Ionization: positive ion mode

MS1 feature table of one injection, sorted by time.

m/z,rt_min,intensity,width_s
114.976,7.09,1.1e1,3
140.957,7.09,5.3e0,5
167.991,7.09,4.1e0,4
101.014,7.10,2.0e0,3
143.960,7.11,1.1e1,3
352.238,7.12,1.6e1,6
360.269,7.13,1.6e1,5
169.981,7.13,1.3e1,4
387.173,7.13,1.2e1,3
346.277,7.13,5.1e0,6
383.160,7.14,2.8e1,5
385.154,7.14,2.7e1,4
307.093,7.14,1.8e1,9
133.104,7.14,7.1e0,3
235.171,7.15,1.2e1,3
199.997,7.15,7.6e0,7
171.998,7.15,1.3e1,6
557.165,7.15,1.1e1,3
712.398,7.16,6.1e0,6
102.511,7.17,4.1e0,2
110.020,7.18,2.2e1,10
497.146,7.18,2.0e1,4
149.139,7.18,1.1e1,5
115.966,7.19,1.5e1,6
182.991,7.19,1.3e1,4
101.078,7.19,3.0e0,4
125.968,7.20,4.1e0,3
241.893,7.20,1.4e1,3
675.227,7.21,5.1e0,5
680.208,7.21,4.1e0,5
159.970,7.22,1.6e1,9
117.941,7.22,1.0e1,3
111.518,7.22,5.1e0,4
276.195,7.23,1.0e1,3
137.962,7.24,3.0e0,5
112.518,7.25,8.1e0,3
303.894,7.27,9.1e0,4
145.935,7.28,1.6e1,10
241.890,7.28,1.4e1,5
126.961,7.28,9.1e0,3
117.934,7.28,8.1e0,6
102.013,7.29,6.8e0,2
528.165,7.30,2.6e1,6
115.965,7.30,1.8e1,5
1148.778,7.31,2.0e0,6
111.985,7.32,2.3e1,31
171.991,7.32,1.6e1,6
111.981,7.33,1.5e1,6
158.007,7.34,1.6e1,4
156.971,7.34,1.1e1,7
114.972,7.34,8.1e0,6
145.929,7.37,1.2e1,4
236.940,7.37,1.0e1,6
432.117,7.37,9.6e0,3
100.512,7.38,1.9e1,20
128.030,7.38,3.0e0,3
139.988,7.39,1.6e1,4
149.035,7.39,4.1e0,4
243.876,7.39,3.0e0,2
111.521,7.40,8.1e0,6
396.224,7.40,7.1e0,4
140.954,7.40,5.1e0,7
169.984,7.41,1.8e1,9
143.959,7.42,9.6e0,7
114.975,7.42,1.0e1,6
176.978,7.42,4.1e0,5
159.966,7.43,1.4e1,3
184.988,7.44,1.3e1,4
167.983,7.45,4.1e0,4
171.146,7.45,3.0e0,8
473.144,7.46,8.1e0,5
121.101,7.46,2.0e0,3
115.967,7.48,2.1e1,10
165.131,7.48,2.5e1,2
154.997,7.48,1.8e1,9
169.984,7.49,1.8e1,8
241.897,7.49,1.2e1,3
117.966,7.49,5.1e0,4
123.117,7.50,6.1e0,2
101.512,7.50,3.0e0,3
127.976,7.51,3.0e0,4
182.978,7.52,1.5e1,4
114.969,7.52,1.3e1,5
112.519,7.52,9.1e0,2
525.111,7.52,3.0e0,5
236.947,7.53,7.1e0,4
266.068,7.53,3.3e1,4
147.117,7.53,1.7e1,5
167.148,7.53,7.1e0,4
131.970,7.53,4.1e0,5
385.176,7.54,3.5e1,10
149.135,7.55,3.0e1,6
112.962,7.55,1.6e1,4
717.433,7.55,1.1e1,7
142.966,7.55,7.1e0,6
366.156,7.56,3.5e1,5
715.406,7.56,2.7e1,3
159.118,7.56,1.3e1,5
111.521,7.56,1.2e1,2
307.088,7.58,3.5e1,5
